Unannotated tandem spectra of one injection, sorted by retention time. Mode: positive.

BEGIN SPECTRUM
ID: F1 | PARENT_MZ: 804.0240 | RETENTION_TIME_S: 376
782.5665=100.0
783.5711=99.0
745.4734=69.6
621.4849=54.5
184.0728=49.3
784.5775=49.3
599.5027=5.6
185.0781=4.4
END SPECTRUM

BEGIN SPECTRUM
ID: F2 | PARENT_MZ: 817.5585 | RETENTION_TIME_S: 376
806.5650=100.0
759.5672=98.6
184.0726=93.9
807.5686=29.9
783.5643=26.6
717.5917=22.0
809.5862=21.1
808.5815=19.7
784.5731=19.4
769.4828=15.3
782.5626=13.2
805.5588=12.3
810.5854=12.0
185.0768=11.5
645.4849=11.1
804.5539=9.5
758.5572=5.4
811.5999=5.0
785.5978=4.9
718.5967=4.7
785.5646=4.6
770.4719=4.3
730.5470=4.1
END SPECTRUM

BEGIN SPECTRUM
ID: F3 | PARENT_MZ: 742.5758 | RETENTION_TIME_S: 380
742.5684=100.0
601.5064=34.0
184.0725=15.0
600.5027=3.7
314.2773=2.5
599.5014=2.3
313.2750=1.6
END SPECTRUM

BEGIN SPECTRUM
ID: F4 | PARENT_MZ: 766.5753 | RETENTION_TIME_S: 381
758.5688=100.0
766.5745=52.8
184.0733=23.4
END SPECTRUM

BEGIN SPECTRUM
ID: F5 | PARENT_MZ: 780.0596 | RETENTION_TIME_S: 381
759.5701=100.0
758.5668=64.7
760.5753=50.9
184.0730=42.9
721.4758=31.1
597.4866=20.4
575.5015=5.5
185.0746=5.4
END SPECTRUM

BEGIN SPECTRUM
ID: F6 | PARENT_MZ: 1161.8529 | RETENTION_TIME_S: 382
758.5693=100.0
782.5685=74.3
759.5715=37.2
783.5734=34.1
1161.8475=29.4
808.5841=28.5
781.5505=26.3
806.5575=17.1
184.0728=16.0
780.5518=11.8
784.5661=10.4
804.5497=10.3
805.5524=10.1
807.5705=9.5
760.5700=8.4
721.4756=4.4
END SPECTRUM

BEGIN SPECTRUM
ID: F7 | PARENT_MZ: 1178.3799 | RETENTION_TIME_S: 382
782.5682=100.0
758.5672=72.1
806.5750=13.6
783.5668=12.9
184.0717=6.7
759.5921=5.3
759.5689=4.2
END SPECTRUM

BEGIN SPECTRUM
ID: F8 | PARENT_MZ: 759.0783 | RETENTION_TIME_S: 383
184.0726=100.0
185.0752=20.2
125.0002=8.0
END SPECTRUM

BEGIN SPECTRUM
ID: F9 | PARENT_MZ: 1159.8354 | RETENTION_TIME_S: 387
780.5501=100.0
1159.8307=95.5
758.5716=41.3
781.5546=39.6
759.5706=22.1
804.5470=11.8
768.5646=9.3
784.6017=8.6
721.4986=8.3
184.0714=7.0
721.4691=6.2
597.4892=5.6
785.5862=4.9
783.5759=4.9
743.6140=4.8
760.5529=4.3
END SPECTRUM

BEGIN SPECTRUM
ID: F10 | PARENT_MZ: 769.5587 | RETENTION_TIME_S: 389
758.5696=100.0
184.0720=38.9
580.5370=27.4
628.5287=26.2
721.4771=13.9
597.4827=11.3
759.5725=9.6
626.5228=5.7
627.5247=5.0
END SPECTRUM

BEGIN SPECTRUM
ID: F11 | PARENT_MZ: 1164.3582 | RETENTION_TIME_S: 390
784.5833=100.0
785.5868=97.5
758.5691=59.2
759.5695=53.1
786.5934=30.0
760.5721=21.2
184.0722=21.0
END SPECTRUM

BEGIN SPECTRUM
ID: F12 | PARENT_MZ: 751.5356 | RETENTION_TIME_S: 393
751.5355=100.0
387.2796=12.8
610.5212=12.6
386.2776=9.7
388.2814=8.1
365.2653=5.1
366.2665=4.7
608.5129=2.9
385.2690=2.3
364.2675=2.1
579.5237=1.9
367.2715=1.7
385.2812=1.2
280.2677=1.2
609.5030=1.1
510.2950=1.0
364.2509=0.9
184.0719=0.9
186.0740=0.9
509.2853=0.8
579.5455=0.8
733.5146=0.7
692.5007=0.7
510.2832=0.6
END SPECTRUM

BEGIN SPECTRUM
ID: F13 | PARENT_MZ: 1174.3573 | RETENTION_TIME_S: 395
784.5834=100.0
806.5659=92.4
1174.3545=55.6
780.5503=42.9
758.5660=35.8
746.5687=18.2
184.0736=12.6
807.5645=7.4
785.5857=7.4
759.5677=7.4
781.5580=6.8
783.5593=6.4
808.5811=6.3
721.4810=6.0
623.4962=4.9
810.5804=4.4
597.4874=4.0
END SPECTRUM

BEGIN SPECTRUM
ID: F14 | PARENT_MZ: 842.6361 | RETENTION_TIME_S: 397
784.5822=100.0
842.6306=21.4
184.0730=11.2
END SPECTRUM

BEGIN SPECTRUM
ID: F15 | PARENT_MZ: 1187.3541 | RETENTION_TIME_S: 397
784.5781=100.0
806.5641=99.6
1187.3544=53.9
808.5811=14.0
807.5679=13.2
785.5850=13.2
772.5798=12.5
184.0722=11.4
747.4921=7.2
758.5716=5.7
782.5572=5.2
759.5633=4.2
END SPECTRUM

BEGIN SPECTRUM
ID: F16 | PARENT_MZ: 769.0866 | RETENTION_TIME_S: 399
184.0730=100.0
753.5886=70.8
731.6040=49.3
185.0764=18.5
694.5139=16.5
628.5347=11.2
186.0779=10.6
570.5240=10.3
747.4907=8.9
627.5294=8.3
623.4999=6.3
END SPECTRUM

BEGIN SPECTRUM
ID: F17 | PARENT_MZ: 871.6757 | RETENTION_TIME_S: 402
784.5855=100.0
184.0727=10.4
871.6774=5.3
END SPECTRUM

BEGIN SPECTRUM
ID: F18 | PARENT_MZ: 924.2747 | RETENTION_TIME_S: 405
924.2738=100.0
355.0684=26.8
429.0885=20.3
371.0992=19.6
889.2428=12.3
445.1236=11.3
341.0215=7.9
503.1064=6.4
281.0508=5.3
889.2017=4.2
667.1557=3.9
223.0621=3.8
445.1039=3.4
768.6067=3.2
266.9979=3.1
864.5335=2.9
890.6422=2.5
519.1508=1.7
147.0670=1.4
297.0774=1.3
642.2937=1.3
221.0846=1.1
265.0206=1.1
167.0524=1.1
END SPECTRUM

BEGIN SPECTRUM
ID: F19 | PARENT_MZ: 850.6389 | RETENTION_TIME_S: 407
792.5872=100.0
850.6304=98.0
184.0729=23.6
735.5706=19.8
763.5885=12.8
790.5022=7.0
762.5845=6.9
END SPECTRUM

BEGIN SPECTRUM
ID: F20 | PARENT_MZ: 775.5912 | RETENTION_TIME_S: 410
775.5903=100.0
184.0729=16.7
760.5828=15.1
772.5851=12.3
761.5875=10.4
773.5914=8.9
768.5867=6.0
386.2764=5.5
385.2747=4.9
185.0763=3.1
634.5248=2.9
186.0764=2.7
390.2752=2.6
391.2757=2.4
731.4904=1.9
723.4923=1.5
762.5961=1.1
769.5916=1.0
599.4968=0.8
END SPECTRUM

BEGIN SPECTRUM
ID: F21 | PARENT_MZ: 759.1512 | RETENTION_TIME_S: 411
184.0728=100.0
185.0769=15.1
END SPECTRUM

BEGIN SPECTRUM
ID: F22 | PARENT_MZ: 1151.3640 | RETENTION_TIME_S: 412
782.5659=100.0
760.5857=80.7
1151.3579=37.4
723.4993=10.8
761.5858=10.2
184.0729=8.4
783.5652=8.2
END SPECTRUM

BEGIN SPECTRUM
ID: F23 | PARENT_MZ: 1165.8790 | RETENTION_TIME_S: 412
760.5832=100.0
761.5940=43.7
810.6109=24.3
810.5803=15.1
811.6032=14.4
184.0720=11.7
810.6459=8.6
811.6220=7.4
835.6316=6.4
782.5855=5.3
768.5856=4.8
785.5836=4.6
782.5652=4.1
END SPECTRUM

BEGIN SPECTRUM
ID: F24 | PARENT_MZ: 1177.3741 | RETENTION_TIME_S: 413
760.5831=100.0
834.5927=65.6
1177.3677=17.9
761.5856=11.3
184.0733=8.5
END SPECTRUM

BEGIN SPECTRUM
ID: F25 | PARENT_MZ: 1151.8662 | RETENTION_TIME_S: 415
782.5631=100.0
760.5865=87.4
1151.8568=62.0
761.5865=44.4
783.5679=40.6
184.0731=8.6
723.4811=8.2
599.4971=4.6
724.4997=4.0
END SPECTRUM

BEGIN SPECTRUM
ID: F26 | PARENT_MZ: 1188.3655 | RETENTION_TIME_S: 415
1188.3591=100.0
760.5834=83.8
782.5627=58.4
856.5815=37.9
834.5967=27.9
761.5856=21.2
810.5930=16.0
771.6050=15.0
783.5621=14.4
184.0713=12.0
770.5956=11.3
786.5988=9.5
820.6243=8.9
787.6072=8.6
795.6029=8.3
821.6222=7.2
832.5928=6.8
857.5769=6.7
806.5801=6.5
833.5944=6.5
772.5874=6.4
784.5898=5.6
811.6262=5.1
784.5609=5.1
822.5958=5.0
780.5591=5.0
811.6005=4.5
835.5960=4.4
744.5815=4.2
769.6018=3.9
805.6225=3.7
794.5894=3.7
762.5814=3.6
770.6221=3.6
END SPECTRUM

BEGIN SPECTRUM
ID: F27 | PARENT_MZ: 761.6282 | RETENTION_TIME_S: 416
184.0725=100.0
185.0753=42.0
759.1505=7.4
124.9999=6.6
END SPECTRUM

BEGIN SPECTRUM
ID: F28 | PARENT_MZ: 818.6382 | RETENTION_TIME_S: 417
810.5991=100.0
184.0727=27.5
760.5825=21.6
END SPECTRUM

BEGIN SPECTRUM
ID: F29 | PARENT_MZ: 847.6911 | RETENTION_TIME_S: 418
760.5829=100.0
184.0731=15.7
789.6041=8.1
END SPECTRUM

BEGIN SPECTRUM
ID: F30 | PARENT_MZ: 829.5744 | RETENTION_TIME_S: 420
184.0737=100.0
829.5743=47.2
771.6140=11.1
811.6761=9.3
506.3611=4.9
END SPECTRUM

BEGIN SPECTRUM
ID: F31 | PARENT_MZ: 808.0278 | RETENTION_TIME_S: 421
787.6069=100.0
786.6006=69.4
184.0726=54.1
788.6055=46.4
749.5117=31.3
625.5191=24.4
603.5420=7.2
185.0756=5.9
END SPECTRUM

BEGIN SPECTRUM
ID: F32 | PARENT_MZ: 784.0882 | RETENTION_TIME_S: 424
184.0735=100.0
END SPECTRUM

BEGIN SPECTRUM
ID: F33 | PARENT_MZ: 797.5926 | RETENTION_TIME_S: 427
184.0728=100.0
786.5982=57.5
749.5061=7.9
185.0755=7.0
625.5148=6.5
787.6060=4.6
END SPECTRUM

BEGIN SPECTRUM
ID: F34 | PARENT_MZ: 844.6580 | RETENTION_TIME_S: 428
786.5991=100.0
844.6489=22.4
184.0728=10.9
END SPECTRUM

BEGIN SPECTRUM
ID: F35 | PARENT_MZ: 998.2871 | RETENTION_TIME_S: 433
998.2891=100.0
371.1010=21.4
355.0696=19.5
429.0878=19.1
445.1220=12.2
963.2619=10.2
503.1052=8.5
341.0176=8.1
281.0521=7.1
519.1380=2.2
297.0820=2.0
266.9987=2.0
981.5841=1.9
223.0661=1.9
963.2247=1.7
834.5659=1.5
415.0414=1.3
221.0872=1.0
147.0655=1.0
810.5800=1.0
END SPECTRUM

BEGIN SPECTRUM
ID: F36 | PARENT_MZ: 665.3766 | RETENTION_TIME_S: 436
567.2644=100.0
623.3267=91.7
665.3741=83.1
511.2030=17.0
215.1419=13.1
417.1568=10.0
279.1131=8.7
241.0597=7.7
297.1278=6.4
609.3107=6.1
271.2079=6.0
503.2845=6.0
361.0976=6.0
549.2420=5.6
159.0797=5.4
259.0718=5.4
315.1380=5.3
605.3064=5.1
305.0399=4.6
END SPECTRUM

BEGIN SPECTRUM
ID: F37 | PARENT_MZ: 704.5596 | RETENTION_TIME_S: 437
704.5667=100.0
563.5390=75.9
184.0729=12.5
END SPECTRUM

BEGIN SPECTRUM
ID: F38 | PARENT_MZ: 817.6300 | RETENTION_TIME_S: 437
184.0736=100.0
759.6355=85.5
812.6161=17.0
758.5291=16.6
759.5735=14.6
758.5051=12.6
185.0780=8.8
186.0778=8.2
465.3511=7.2
799.6686=4.6
END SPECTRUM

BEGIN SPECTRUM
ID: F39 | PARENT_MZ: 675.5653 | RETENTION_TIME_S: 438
675.5626=100.0
59.0635=14.0
184.0755=13.3
528.2789=2.5
END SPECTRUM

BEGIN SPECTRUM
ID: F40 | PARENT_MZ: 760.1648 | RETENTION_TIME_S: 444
184.0733=100.0
185.0765=7.3
END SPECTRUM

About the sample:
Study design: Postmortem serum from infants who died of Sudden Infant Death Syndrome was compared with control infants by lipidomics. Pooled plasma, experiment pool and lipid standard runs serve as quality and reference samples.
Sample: run type: pooled QC; method: positive mode
Dataset: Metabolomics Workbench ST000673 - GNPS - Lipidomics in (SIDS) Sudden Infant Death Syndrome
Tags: Metabolomics Workbench, ST000673, MS analysis
Repository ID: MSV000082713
